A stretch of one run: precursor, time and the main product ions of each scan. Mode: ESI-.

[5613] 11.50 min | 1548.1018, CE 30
MZ	143.2529	145.5914	163.4413	281.2486	302.8195	302.8397	303.2322	304.7961	329.2485	333.5464	411.4333	464.0522	583.3776	624.5578	702.4143	751.5421	780.3289	1007.8046
RA	139	136	134	833	192	327	999	127	226	117	151	187	148	136	162	168	137	154

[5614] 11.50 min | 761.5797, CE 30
MZ	78.9580	95.0046	96.9687	123.1052	124.9035	127.0433	152.9949	168.0424	171.0053	194.1108	234.1978	255.2326	256.2361	281.2480	282.2518	283.2640	284.2679	302.8231	391.2241	392.2290	418.2454	436.9981	443.0739	506.7337	527.5980	701.5610	702.2933
RA	472	80	93	83	88	82	951	168	91	90	81	999	561	509	364	239	205	277	109	119	100	86	92	93	102	360	95

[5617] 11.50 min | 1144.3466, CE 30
MZ	293.3506	302.8313	377.9703	675.5677	717.0405	720.6298	783.3328	1008.5208
RA	126	999	110	127	371	138	117	123

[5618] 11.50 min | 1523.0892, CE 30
MZ	111.7604	184.6561	235.6530	255.2322	259.2433	263.8157	281.2482	282.2520	302.8214	302.8423	303.2329	304.2367	304.9884	314.7065	317.9565	323.4532	329.2493	450.7126	702.0001	860.3679	905.4075	937.4377
RA	64	69	62	98	90	85	552	99	196	132	999	265	68	67	62	65	98	77	106	79	86	81

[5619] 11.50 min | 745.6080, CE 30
MZ	59.9967	88.0901	126.0519	138.8441	214.9148	214.9292	440.2130
RA	260	270	283	285	999	239	347

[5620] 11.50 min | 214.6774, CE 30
MZ	75.8952	99.1010	143.8869	194.2383
RA	999	887	865	885

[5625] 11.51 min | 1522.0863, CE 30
MZ	106.8153	107.0476	140.0111	151.1673	161.3393	192.1653	259.2442	281.2487	302.8333	303.2328	329.2484	478.2937	513.1002	669.6622	721.1451	773.5749	803.9977	1003.6846
RA	65	67	63	69	62	62	63	599	648	999	122	107	70	67	179	86	60	89

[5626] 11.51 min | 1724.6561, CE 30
MZ	274.7321	275.9832	302.8161	302.8387	320.4148	387.3027	509.5816	721.1929	721.2609	957.0056	1073.9037	1250.1188
RA	145	179	459	999	143	138	146	227	228	155	168	136

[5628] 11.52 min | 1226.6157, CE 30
MZ	89.0174	193.9465	203.9750	236.1078	278.8773	302.8374	328.7810	353.8746	381.3859	403.2300	1064.4373
RA	254	254	284	283	284	999	284	291	256	313	355

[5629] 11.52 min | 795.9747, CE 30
MZ	68.9996	109.9752	125.0623	214.9100	214.9220	258.8289	372.7120	610.6273
RA	517	529	514	999	744	514	531	493

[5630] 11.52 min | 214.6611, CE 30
MZ	56.9613	62.0639	63.9752	91.0842
RA	747	999	798	709

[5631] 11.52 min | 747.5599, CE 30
MZ	62.0948	78.9580	152.9949	168.0423	171.0055	227.0321	255.2327	281.2484	283.2650	302.8242	391.2264	417.2414	491.2770	509.2879	687.5446	703.8787
RA	15	18	122	22	35	17	999	811	16	29	10	11	14	22	23	15

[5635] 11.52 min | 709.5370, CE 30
MZ	73.0574	74.9939	85.0803	113.9524	123.8736	249.2653	302.8253	375.0050	702.1395
RA	285	289	244	262	259	285	999	296	333

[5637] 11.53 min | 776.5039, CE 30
MZ	62.0780	78.9578	168.0423	224.0691	227.2013	253.2171	255.2327	269.2482	281.2483	302.8240	346.4271	480.3090	540.4194	647.5002	702.4711
RA	12	11	26	30	35	999	542	16	42	36	10	32	11	10	18

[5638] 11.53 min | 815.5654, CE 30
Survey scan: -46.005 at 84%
MZ	62.0761	154.1921	171.9538	173.0658	255.2327	302.8359	411.7432	524.6635	702.4909	769.3290
RA	286	281	278	279	362	999	337	336	488	327

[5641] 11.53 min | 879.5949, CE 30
MZ	248.7470	302.8382	353.2832	376.1846	388.9159	703.9801
RA	248	999	320	280	275	537

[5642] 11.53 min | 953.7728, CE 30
MZ	101.9116	211.9651	233.7475	239.8411	302.8257	375.9393	434.3389	572.5187	627.0618	654.4977	718.7132	731.7162	777.7684	814.9658	855.5891	873.8864
RA	112	999	121	126	229	129	130	145	132	137	144	161	144	128	139	170

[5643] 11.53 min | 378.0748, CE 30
MZ	56.6691	59.1330	59.8296	70.6917	70.8231	73.3428	95.4632	185.1905	212.8589	221.6765	302.8284	335.5976
RA	158	173	157	159	168	151	161	190	999	183	289	180

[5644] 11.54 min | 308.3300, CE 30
MZ	51.0280	150.9299	212.8371	212.8498	215.2728	302.8287	303.1479
RA	166	164	357	999	201	343	209

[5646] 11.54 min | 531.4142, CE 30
MZ	53.2737	55.4006	82.4340	83.3737	89.7460	165.3447	171.5408	210.7331	210.7462	217.7084	267.5531	299.8134	302.8302	303.7165	356.4432
RA	138	139	162	143	139	135	125	672	999	163	144	175	495	142	138

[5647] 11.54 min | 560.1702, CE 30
MZ	64.0238	71.0269	104.9285	108.9766	160.0381	186.0969	235.1959	241.0812	271.8544	302.8211	446.2998	542.2475	554.5632
RA	437	461	421	487	464	476	457	482	440	999	470	481	527

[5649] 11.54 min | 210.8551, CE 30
MZ	50.5920	51.0050	52.3224	53.4635	60.1005	68.4226	105.0660	145.7764	158.7343	203.1250
RA	802	844	999	776	812	989	986	889	895	892

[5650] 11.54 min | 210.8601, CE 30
MZ	62.1110	83.2149	107.5340	112.9847	120.2227	160.4180	167.1070	170.1599
RA	578	633	666	999	666	936	663	656

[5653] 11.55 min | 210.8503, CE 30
MZ	53.4581	62.0763	78.5449	89.6014	94.2344	99.7069	151.7717	167.1065
RA	656	640	547	619	483	511	493	999

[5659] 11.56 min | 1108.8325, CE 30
MZ	87.9013	118.8717	144.9839	159.9794	180.9466	272.1880	302.8326	339.8223	382.1756	385.1521	505.8172	514.9737	540.0173	703.1307
RA	164	172	178	218	234	220	999	220	219	198	197	189	186	351

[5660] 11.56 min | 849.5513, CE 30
MZ	119.8639	145.0873	199.1090	257.9010	273.0596	283.2643	298.9337	302.8210	302.8426	453.1246	716.9257
RA	190	187	209	198	226	246	231	999	548	242	556

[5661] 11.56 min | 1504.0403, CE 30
MZ	106.7952	108.3263	159.1702	296.0205	302.8287	346.7546	474.8263	540.3118	551.7733	722.7399
RA	90	90	86	81	999	91	89	91	93	294

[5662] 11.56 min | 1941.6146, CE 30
MZ	158.8851	160.4073	198.5766	209.2076	231.2890	302.7631	302.8109	302.8336	722.7357	722.8127	1238.0898	1349.1169
RA	94	126	99	96	82	124	148	999	105	233	114	113

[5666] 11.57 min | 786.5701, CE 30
MZ	62.0421	78.9580	96.9684	152.9950	171.0058	190.2059	240.8091	281.2485	302.8278	309.2785	343.8838	379.0158	396.3810	417.2408	435.2502	492.2695	497.9022	713.3680	713.4313	719.6674
RA	12	125	27	384	23	12	13	999	92	14	14	15	14	137	74	13	14	15	21	13

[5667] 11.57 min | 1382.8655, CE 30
MZ	122.1320	144.1383	188.1453	246.9915	302.8372	355.3944	366.8978	435.3711	466.6857	559.7908	659.8010
RA	277	277	244	270	999	277	258	269	315	256	341

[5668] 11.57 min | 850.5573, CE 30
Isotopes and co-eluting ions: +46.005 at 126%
MZ	135.0976	142.1407	203.8451	302.8318	327.2326	364.7267	423.0434	430.1677	468.6583	476.5063	526.3873	528.8304	703.0286
RA	220	210	220	999	214	202	198	230	177	218	205	216	324

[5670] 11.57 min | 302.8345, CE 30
MZ	130.8647	143.1432	274.6959
RA	868	814	999

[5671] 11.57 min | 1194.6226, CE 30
MZ	94.8804	100.9400	145.0468	214.9741	768.4583	974.1417
RA	300	299	330	999	420	423

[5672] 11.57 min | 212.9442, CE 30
MZ	98.9130	158.8295	166.9928	168.9886
RA	35	31	36	999

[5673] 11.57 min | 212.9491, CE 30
MZ	61.9542	168.9886	169.1221
RA	43	999	36

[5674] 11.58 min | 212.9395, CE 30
MZ	59.1159	70.4296	73.6774	82.1953	86.5336	96.9240	101.3359	103.7034	122.6681	128.9120	139.6539	162.7215	168.9886
RA	27	30	25	29	23	32	26	27	28	32	28	30	999

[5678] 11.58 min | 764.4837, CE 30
MZ	59.0128	62.0573	63.0446	71.0620	78.9580	140.0109	140.0162	163.8190	196.0373	205.1957	232.0442	241.2170	251.7299	255.2328	259.2428	262.1005	281.2484	285.2232	302.8182	302.8362	303.2126	303.2328	303.2530	329.2477	334.8754	478.2947	595.3785	702.0430
RA	23	19	14	14	30	83	13	14	71	33	13	81	13	102	135	13	748	17	16	45	28	999	21	65	18	38	18	25

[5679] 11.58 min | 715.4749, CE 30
MZ	62.0779	78.9579	94.9482	118.8736	140.0110	140.0442	144.8959	159.8579	194.1611	196.0375	230.2908	230.8787	253.2171	254.2203	255.2327	256.2361	279.2328	280.2362	281.2487	282.2521	302.8323	453.2832	499.8392	680.8687	701.7493	702.7261
RA	16	13	14	14	100	13	12	12	15	42	14	15	201	132	385	228	999	842	49	55	57	20	13	14	15	19

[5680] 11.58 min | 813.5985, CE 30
MZ	62.0761	112.9845	113.9909	152.9955	278.7059	283.2628	302.8271	321.2797	668.0747	685.1922
RA	223	498	194	207	198	259	999	287	235	231

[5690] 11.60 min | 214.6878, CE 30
MZ	61.9542	119.1576
RA	965	999

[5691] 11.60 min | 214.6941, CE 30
MZ	121.0910	158.2003	170.0366
RA	951	979	999

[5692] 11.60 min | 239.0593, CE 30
MZ	70.9803	165.9327	177.8824	188.8498	195.1385	206.9579	214.2124	214.2266	214.2376	223.0282
RA	103	103	116	104	216	108	244	338	125	999

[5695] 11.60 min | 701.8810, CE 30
MZ	53.0462	59.0679	78.9579	88.0652	93.0970	109.8513	147.0975	168.0423	278.0108	302.8300	303.8842	470.4644	603.3365	646.9161
RA	319	347	665	381	364	349	413	999	369	394	427	436	409	401

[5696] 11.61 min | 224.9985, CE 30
MZ	62.0647	62.0664	86.0925	111.0051	181.0079	204.9888	212.8042	224.9986
RA	200	144	181	999	450	160	142	645

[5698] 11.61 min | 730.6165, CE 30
MZ	51.0647	62.0597	68.0593	99.9134	175.9203	196.1758	207.1630	235.8585	283.8845	302.8204	305.8272	374.0339
RA	436	797	421	407	421	451	400	448	445	999	423	468

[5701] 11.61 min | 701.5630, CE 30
MZ	62.0601	78.9580	112.9750	168.0425	302.8311	402.1779	430.3336	459.7424	479.5075	481.8268	701.5599
RA	229	218	257	903	999	258	255	260	241	262	574

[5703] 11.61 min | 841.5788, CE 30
MZ	62.0797	86.9224	122.8548	281.2487	302.8207	302.8407	304.7307	407.1074	447.1050	469.6559	472.7335	604.0070	637.0961	702.7961
RA	704	415	414	706	999	970	416	429	507	456	509	539	460	482

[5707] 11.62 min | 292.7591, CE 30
MZ	75.9219	89.9389	124.0396	151.0263	213.1049	221.1262	221.1552	231.1949	260.7549
RA	193	221	187	227	999	210	234	203	189

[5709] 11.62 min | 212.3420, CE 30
MZ	69.0522	73.9644	78.0398	101.0217	168.9886	201.1826
RA	33	31	35	39	999	35

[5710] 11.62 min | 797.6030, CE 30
MZ	62.0685	69.0108	112.9844	123.9364	130.1453	241.2171	288.2923	302.8351	392.9669	413.3483	440.7955	580.6467	699.2526	701.4661	780.6888
RA	278	213	547	240	232	389	703	999	215	227	273	248	263	367	276

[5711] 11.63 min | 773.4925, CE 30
MZ	152.9948	171.0056	214.9069	281.2483	509.2885
RA	54	18	20	999	28

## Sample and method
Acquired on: Thermo Q Exactive HF-X Orbitrap
Study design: Hep3B liver cells expressing wild type or I148M mutant PNPLA3 were grown with or without oleic acid to study effects on the cellular lipidome. The design crosses genotype with oleic acid supplementation, with three biological replicates and technical injections each.
Method: data-dependent MS2, negative mode
Run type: pooled QC
Sample: chromatography: Reversed phase; Thermo Accucore C30 (150 x 2.1mm,2.6um); material: Hep3B Cells
Study: Hep3B PNPLA3 wild type and PNPLA3(I148M) lipidomics
Accession: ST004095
